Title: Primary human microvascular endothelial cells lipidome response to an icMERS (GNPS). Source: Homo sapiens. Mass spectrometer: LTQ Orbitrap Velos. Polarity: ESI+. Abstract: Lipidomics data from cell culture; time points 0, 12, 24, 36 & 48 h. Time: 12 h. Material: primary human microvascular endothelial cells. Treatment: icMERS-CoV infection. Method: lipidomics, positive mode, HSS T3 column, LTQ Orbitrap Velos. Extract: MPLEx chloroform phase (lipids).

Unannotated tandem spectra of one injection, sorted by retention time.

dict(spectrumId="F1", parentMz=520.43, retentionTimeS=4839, mzs=[285.2697, 462.4463, 502.5269, 503.4342], intensities=[41, 54, 1000, 542])

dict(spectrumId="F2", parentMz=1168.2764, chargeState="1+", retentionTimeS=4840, mzs=[277.0970, 323.3370, 325.0894, 545.7736, 548.7567, 573.9374, 591.5063, 619.9354, 632.8934, 772.9555, 815.3113, 882.1378, 887.9034, 912.9576, 952.1944, 973.9440, 996.3578, 1011.1149, 1012.4776, 1025.0536, 1071.5502, 1082.8989, 1106.6418, 1111.4774, 1117.8689, 1123.5167, 1131.4243, 1133.3579, 1134.5247, 1137.1487, 1151.5829, 1152.3982, 1153.1389, 1161.0555], intensities=[110, 112, 44, 84, 155, 121, 42, 173, 77, 112, 90, 189, 102, 193, 151, 70, 142, 57, 216, 220, 107, 86, 189, 160, 71, 792, 67, 585, 369, 388, 787, 1000, 128, 193])

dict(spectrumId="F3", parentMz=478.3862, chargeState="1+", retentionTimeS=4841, mzs=[102.1268, 167.9927, 180.9848, 263.9005, 304.9028, 322.9134, 360.8371, 418.8553, 419.8500, 465.4586, 474.8901], intensities=[115, 279, 49, 59, 265, 247, 383, 70, 1000, 42, 46])

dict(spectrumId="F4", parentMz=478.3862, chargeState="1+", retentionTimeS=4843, mzs=[103.0684, 168.0434, 235.1425, 280.2377, 285.1987, 336.2560, 347.2781, 348.8868, 393.0853, 405.4524, 408.2767, 418.2429, 419.2279, 420.3533, 421.4736, 433.4387, 435.4314, 436.8569, 443.4597, 446.4806, 451.3716, 460.4576, 461.2523, 462.1022, 478.3875], intensities=[49, 53, 46, 40, 66, 34, 40, 51, 69, 37, 38, 88, 122, 112, 47, 155, 53, 110, 81, 35, 64, 780, 368, 64, 1000])

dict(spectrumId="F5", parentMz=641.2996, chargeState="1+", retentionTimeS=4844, mzs=[267.2440, 283.3033, 339.9238, 524.6613, 622.9924, 624.2344], intensities=[543, 41, 231, 91, 137, 1000])

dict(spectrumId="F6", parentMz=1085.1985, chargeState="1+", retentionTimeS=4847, mzs=[233.1975, 549.5288, 765.9267, 799.4651, 833.4769, 880.4702, 956.1769, 1042.8871, 1049.2421, 1067.4128, 1068.3419], intensities=[46, 42, 56, 49, 65, 75, 49, 82, 113, 436, 1000])

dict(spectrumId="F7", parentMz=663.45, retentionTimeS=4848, mzs=[551.3915, 607.4719, 646.7939], intensities=[128, 1000, 67])

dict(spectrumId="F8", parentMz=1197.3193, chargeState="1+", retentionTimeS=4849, mzs=[363.7372, 433.4083, 506.2646, 547.5709, 561.5983, 645.1657, 838.4160, 871.4431, 941.1000, 945.2687, 1006.1464, 1025.2113, 1035.4377, 1071.3549, 1120.3214, 1122.2649, 1124.9067, 1137.5796, 1139.4575, 1160.5989, 1162.3513, 1168.6948, 1179.2748, 1179.8933, 1180.7822, 1189.3636, 1191.2743], intensities=[380, 205, 222, 588, 199, 182, 260, 340, 303, 480, 591, 330, 420, 445, 235, 140, 193, 1000, 81, 297, 285, 713, 784, 157, 514, 366, 620])

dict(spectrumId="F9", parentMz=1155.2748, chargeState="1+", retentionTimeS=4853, mzs=[452.6719, 473.4435, 565.5359, 742.8494, 859.2780, 896.9548, 953.7109, 1034.2562, 1057.0546, 1064.1702, 1092.7288, 1112.2365, 1117.5836, 1119.1691, 1120.0012, 1123.3209, 1128.0033, 1137.0768, 1138.3219, 1141.4939, 1147.3334], intensities=[126, 286, 238, 317, 296, 299, 130, 196, 280, 126, 114, 495, 193, 104, 187, 147, 257, 1000, 999, 333, 382])

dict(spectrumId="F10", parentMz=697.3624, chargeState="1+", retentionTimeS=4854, mzs=[305.3365, 311.2910, 323.3730, 339.9840, 396.3627, 580.6689, 638.5738, 639.3282, 678.5162, 680.2166], intensities=[177, 78, 894, 250, 46, 227, 54, 59, 62, 1000])

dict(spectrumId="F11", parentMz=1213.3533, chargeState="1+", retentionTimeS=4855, mzs=[356.2624, 366.6861, 465.5256, 576.4293, 610.4203, 811.5739, 928.6756, 945.4061, 957.9561, 1055.9602, 1153.0961, 1162.4377, 1174.6843, 1178.4929, 1195.7285, 1196.3978], intensities=[92, 81, 72, 68, 166, 98, 108, 122, 128, 142, 67, 159, 127, 72, 681, 1000])

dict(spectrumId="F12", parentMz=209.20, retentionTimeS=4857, mzs=[139.1724, 149.0812, 166.9862, 182.2308, 191.1046], intensities=[139, 1000, 609, 131, 762])

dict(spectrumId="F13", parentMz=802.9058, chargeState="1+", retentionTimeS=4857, mzs=[802.5479, 802.9067, 803.1375, 803.2028, 803.2689, 803.3387], intensities=[5, 1000, 6, 8, 7, 7])

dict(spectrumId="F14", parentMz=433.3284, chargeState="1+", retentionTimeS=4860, mzs=[85.1143, 99.1016, 127.1090, 141.1273, 149.0172, 275.0959, 289.0857, 293.1868, 307.2790, 320.9223, 322.9816, 375.2116, 415.4192, 416.3752], intensities=[440, 154, 595, 730, 177, 932, 1000, 256, 204, 51, 67, 49, 89, 87])

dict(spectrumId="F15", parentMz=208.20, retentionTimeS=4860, mzs=[207.1932, 208.0980, 208.1687, 208.2051], intensities=[10, 7, 287, 1000])

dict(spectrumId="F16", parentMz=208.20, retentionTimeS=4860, mzs=[139.1731, 149.1184, 164.1184, 167.0858, 167.9771, 173.2210, 190.1397, 191.1410], intensities=[141, 618, 95, 549, 236, 117, 226, 1000])

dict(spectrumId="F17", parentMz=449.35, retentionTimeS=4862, mzs=[99.1120, 100.1036, 141.1163, 142.0954, 149.0405, 289.2579, 290.1593, 291.1650, 307.2339, 308.2852, 309.3313, 389.4723, 391.4100, 431.3894, 432.4423], intensities=[288, 117, 864, 682, 80, 416, 767, 1000, 171, 284, 430, 60, 64, 196, 59])

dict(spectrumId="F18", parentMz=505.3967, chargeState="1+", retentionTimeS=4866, mzs=[125.0797, 131.0308, 209.0947, 211.1838, 215.0630, 232.2506, 237.1975, 281.1806, 283.1603, 284.1145, 336.2712, 345.1859, 368.1571, 369.4279, 389.4184, 399.6998, 417.3693, 420.8293, 421.4934, 425.5152, 429.1884, 431.3613, 443.5296, 445.6907, 446.3649, 447.3335, 448.3285, 450.2889, 461.1350, 469.4450, 470.2126, 478.8609, 486.9932, 488.5059, 489.3057, 497.0717], intensities=[108, 164, 306, 130, 106, 152, 545, 370, 110, 523, 104, 179, 107, 93, 225, 351, 541, 123, 216, 270, 226, 395, 387, 542, 188, 358, 705, 236, 261, 482, 197, 513, 145, 995, 244, 1000])

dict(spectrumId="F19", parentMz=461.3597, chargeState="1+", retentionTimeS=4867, mzs=[85.1093, 99.0833, 141.0779, 149.0027, 155.1107, 289.1476, 303.1080, 307.2120, 321.2040, 403.3320, 443.3358], intensities=[436, 517, 835, 116, 665, 1000, 844, 491, 303, 51, 80])

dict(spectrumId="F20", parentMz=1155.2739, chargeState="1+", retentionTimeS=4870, mzs=[510.3971, 546.5443, 599.7847, 763.8056, 834.0110, 905.7188, 915.0212, 994.7864, 996.0970, 1084.4012, 1121.4241, 1139.1199, 1140.4785], intensities=[267, 122, 118, 105, 72, 259, 179, 240, 594, 149, 74, 580, 1000])

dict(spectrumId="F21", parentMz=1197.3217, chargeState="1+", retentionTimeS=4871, mzs=[391.9343, 596.5038, 671.9232, 972.2800, 1039.9073, 1078.2167, 1106.1707, 1117.7305, 1137.5460, 1140.3010, 1157.5492, 1159.1912, 1163.2686, 1181.1868, 1182.3794], intensities=[172, 406, 228, 493, 158, 305, 319, 270, 478, 549, 650, 525, 315, 491, 1000])

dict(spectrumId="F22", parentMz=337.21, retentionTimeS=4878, mzs=[101.1404, 105.0475, 113.0952, 114.0446, 137.1817, 139.1408, 151.1453, 155.0729, 161.1813, 180.2324, 185.1135, 193.1942, 209.2424, 227.0894, 238.1202, 245.2796, 281.2453, 289.0555, 293.2812, 295.3392, 301.3225, 311.0116, 318.0462, 319.3587, 320.0195, 335.2187], intensities=[57, 130, 75, 102, 150, 84, 57, 157, 133, 108, 86, 216, 67, 105, 615, 88, 109, 81, 223, 99, 157, 87, 91, 1000, 123, 89])

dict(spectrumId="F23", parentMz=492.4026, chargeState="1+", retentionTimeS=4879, mzs=[119.0866, 165.1084, 168.0816, 180.1768, 209.1233, 224.0859, 225.0616, 248.1918, 256.1426, 261.2668, 270.2637, 289.2228, 293.3093, 304.0070, 307.1472, 323.3044, 362.4489, 369.2894, 405.2190, 418.3489, 428.1024, 432.4317, 436.2716, 442.3421, 447.4650, 448.2545, 449.3360, 450.3820, 451.2392, 459.3935, 474.4241, 475.5190, 479.3136, 484.1451], intensities=[65, 86, 304, 49, 50, 168, 53, 66, 127, 52, 200, 114, 95, 72, 142, 42, 69, 191, 172, 74, 82, 361, 49, 57, 714, 187, 120, 118, 46, 75, 1000, 851, 80, 507])

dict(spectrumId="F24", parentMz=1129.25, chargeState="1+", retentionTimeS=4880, mzs=[423.0815, 429.2431, 430.4241, 519.4782, 522.6093, 752.5744, 806.7867, 830.9888, 875.9387, 877.4888, 881.7982, 890.9592, 895.7408, 899.0782, 899.8758, 911.6118, 966.8759, 1046.2938, 1068.9321, 1070.1355, 1072.7906, 1080.2181, 1085.3733, 1089.1991, 1098.4696, 1099.3607, 1109.2916, 1110.3445, 1111.6204, 1112.4689], intensities=[54, 67, 48, 45, 185, 112, 96, 141, 51, 96, 79, 85, 117, 66, 92, 50, 67, 89, 311, 93, 110, 45, 234, 115, 119, 337, 167, 68, 932, 1000])

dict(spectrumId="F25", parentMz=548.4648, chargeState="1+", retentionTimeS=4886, mzs=[138.1177, 179.0932, 180.1141, 217.9385, 247.2329, 305.2334, 313.2987, 323.9796, 348.3599, 363.2804, 367.6971, 370.8181, 409.0646, 423.2014, 435.8531, 463.0971, 469.2853, 475.3997, 477.2679, 489.0927, 490.4151, 491.4307, 493.2551, 497.5631, 506.5391, 513.4393, 518.5912, 520.4058, 521.5373, 528.0761, 530.5908, 531.4102, 532.2917, 532.9604, 533.9664, 539.1335], intensities=[51, 83, 127, 68, 49, 48, 180, 123, 89, 46, 48, 52, 141, 47, 51, 73, 52, 170, 106, 137, 1000, 157, 73, 54, 64, 96, 46, 83, 49, 84, 683, 610, 106, 70, 59, 48])

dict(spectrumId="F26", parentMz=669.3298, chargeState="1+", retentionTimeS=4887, mzs=[277.3284, 295.2892, 340.0763, 552.7092, 650.5179, 652.2733], intensities=[54, 581, 245, 207, 72, 1000])

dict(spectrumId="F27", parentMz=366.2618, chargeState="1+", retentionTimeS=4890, mzs=[111.1053, 142.1741, 152.1166, 184.1254, 188.1814, 236.1910, 240.2870, 254.1165, 255.1552, 292.3105, 293.2538, 296.2212, 297.2700, 305.2096, 306.1785, 307.0781, 308.3269, 309.0853, 310.1356, 321.3053, 322.2579, 330.3037, 331.3982, 340.0919, 350.3120], intensities=[84, 133, 55, 46, 56, 65, 226, 52, 67, 65, 68, 100, 61, 53, 413, 95, 147, 1000, 113, 102, 342, 47, 179, 376, 197])

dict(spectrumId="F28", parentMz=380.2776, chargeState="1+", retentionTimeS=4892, mzs=[121.0789, 122.1573, 123.1138, 137.1484, 143.1135, 156.1707, 173.8694, 188.1650, 207.2554, 224.1875, 226.2754, 240.2534, 244.1071, 247.0673, 249.8354, 268.2317, 278.3202, 282.1331, 284.3033, 292.2014, 310.8597, 318.0955, 319.2821, 321.1049, 322.2581, 324.3423, 336.2021, 338.2497, 344.3529, 350.1682, 351.2412, 362.4142, 363.4115, 364.2735], intensities=[82, 130, 144, 84, 101, 43, 59, 90, 103, 303, 168, 141, 100, 146, 59, 383, 88, 184, 202, 173, 99, 61, 51, 281, 164, 253, 118, 65, 49, 80, 79, 903, 1000, 277])

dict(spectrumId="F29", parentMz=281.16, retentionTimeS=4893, mzs=[101.0430, 149.0231, 150.0262, 151.0273, 230.0716, 264.2407, 265.9835], intensities=[91, 612, 1000, 804, 104, 142, 111])

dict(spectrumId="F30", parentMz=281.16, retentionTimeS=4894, mzs=[149.1008, 150.0577, 151.0330, 205.1717, 206.0923, 207.1227, 263.2859, 264.2741], intensities=[55, 157, 153, 252, 442, 1000, 169, 53])

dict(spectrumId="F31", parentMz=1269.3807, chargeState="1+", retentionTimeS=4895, mzs=[1251.7996, 1252.5314], intensities=[56, 1000])

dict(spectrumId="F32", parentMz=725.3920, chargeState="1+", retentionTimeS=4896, mzs=[139.0852, 333.3750, 339.9940, 351.3483, 362.4169, 364.3450, 365.3598, 539.1981, 594.9534, 605.9271, 608.7296, 625.4836, 627.7432, 633.9540, 638.5396, 664.4489, 665.6125, 666.6922, 667.4708, 682.3970, 690.3239, 691.8550, 706.9282, 707.8942, 708.6052, 717.1020], intensities=[44, 289, 233, 825, 111, 260, 227, 102, 62, 41, 1000, 43, 166, 42, 49, 44, 68, 286, 75, 42, 45, 50, 317, 574, 496, 123])

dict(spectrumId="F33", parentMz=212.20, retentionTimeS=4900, mzs=[86.1138, 108.1437, 123.1030, 125.0913, 137.1562, 141.1187, 152.0643, 155.1402, 166.1347, 168.0692, 170.9650, 179.2214, 180.1151, 194.1706, 195.1426], intensities=[313, 67, 281, 53, 64, 1000, 203, 428, 302, 123, 56, 115, 182, 439, 314])

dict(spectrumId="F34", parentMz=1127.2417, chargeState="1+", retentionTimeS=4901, mzs=[325.0172, 361.3790, 531.2645, 593.4523, 600.6865, 885.3816, 996.2186, 1015.8186, 1017.2191, 1036.1213, 1051.0854, 1053.8490, 1065.3279, 1084.7740, 1092.6409, 1093.3019, 1110.4590, 1111.3379, 1111.9994, 1119.2394], intensities=[46, 59, 48, 89, 96, 56, 58, 125, 95, 67, 56, 149, 78, 45, 65, 50, 506, 1000, 45, 109])

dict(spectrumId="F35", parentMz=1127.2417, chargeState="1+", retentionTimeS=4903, mzs=[356.2729, 451.4200, 871.9158, 932.2889, 1007.8776, 1041.3818, 1053.2183, 1068.7549, 1083.1091, 1109.3362, 1110.3273, 1110.9900], intensities=[65, 71, 61, 66, 56, 47, 41, 64, 173, 758, 1000, 43])

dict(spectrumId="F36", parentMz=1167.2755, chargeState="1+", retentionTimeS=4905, mzs=[403.7467, 604.7974, 631.6899, 645.5477, 683.8884, 841.9103, 897.7567, 912.0122, 937.9728, 938.9424, 949.6772, 950.3304, 975.1652, 997.2546, 1025.4733, 1036.3242, 1069.3998, 1082.5608, 1106.1704, 1107.6805, 1118.2084, 1120.3059, 1122.0559, 1124.2373, 1131.2640, 1132.4994, 1134.0194, 1137.4309, 1149.6143, 1150.3595, 1161.7544], intensities=[86, 56, 282, 62, 78, 73, 110, 98, 41, 41, 85, 190, 171, 180, 116, 102, 128, 127, 79, 74, 148, 61, 247, 71, 99, 52, 141, 214, 645, 1000, 282])

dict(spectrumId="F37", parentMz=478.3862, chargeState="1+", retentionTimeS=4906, mzs=[102.1271, 167.9926, 263.8983, 304.9031, 322.9137, 360.8370, 381.9882, 419.8499], intensities=[99, 180, 55, 312, 217, 322, 41, 1000])

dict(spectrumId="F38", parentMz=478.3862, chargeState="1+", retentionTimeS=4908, mzs=[97.0918, 139.0864, 168.0442, 192.9767, 221.2305, 222.2059, 241.2043, 248.2494, 278.1756, 290.3360, 293.2635, 311.3633, 321.0416, 338.8444, 341.0374, 371.2509, 374.4499, 393.3424, 400.3448, 415.2707, 416.2610, 418.3210, 419.7734, 420.7522, 433.3510, 434.2519, 437.1157, 444.3692, 446.3091, 450.5173, 458.7649, 460.3540, 461.3336, 462.2946, 463.1873, 465.2541], intensities=[67, 78, 253, 83, 63, 57, 73, 75, 66, 115, 113, 72, 125, 65, 60, 164, 50, 58, 51, 90, 95, 195, 486, 224, 292, 104, 194, 74, 137, 53, 56, 1000, 494, 125, 49, 74])

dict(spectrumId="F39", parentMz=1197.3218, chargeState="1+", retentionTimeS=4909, mzs=[293.2408, 295.3649, 310.3607, 397.4276, 529.6248, 734.8917, 793.6866, 848.8278, 919.8331, 922.5353, 952.2357, 1069.3008, 1071.2834, 1091.7305, 1100.2885, 1143.3760, 1160.3163, 1162.1068, 1179.7284, 1180.4275], intensities=[162, 78, 86, 44, 129, 108, 92, 80, 60, 140, 95, 68, 285, 43, 141, 231, 317, 191, 738, 1000])

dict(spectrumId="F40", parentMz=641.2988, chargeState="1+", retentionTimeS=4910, mzs=[267.3153, 339.9995, 524.6166, 624.2133], intensities=[550, 194, 98, 1000])
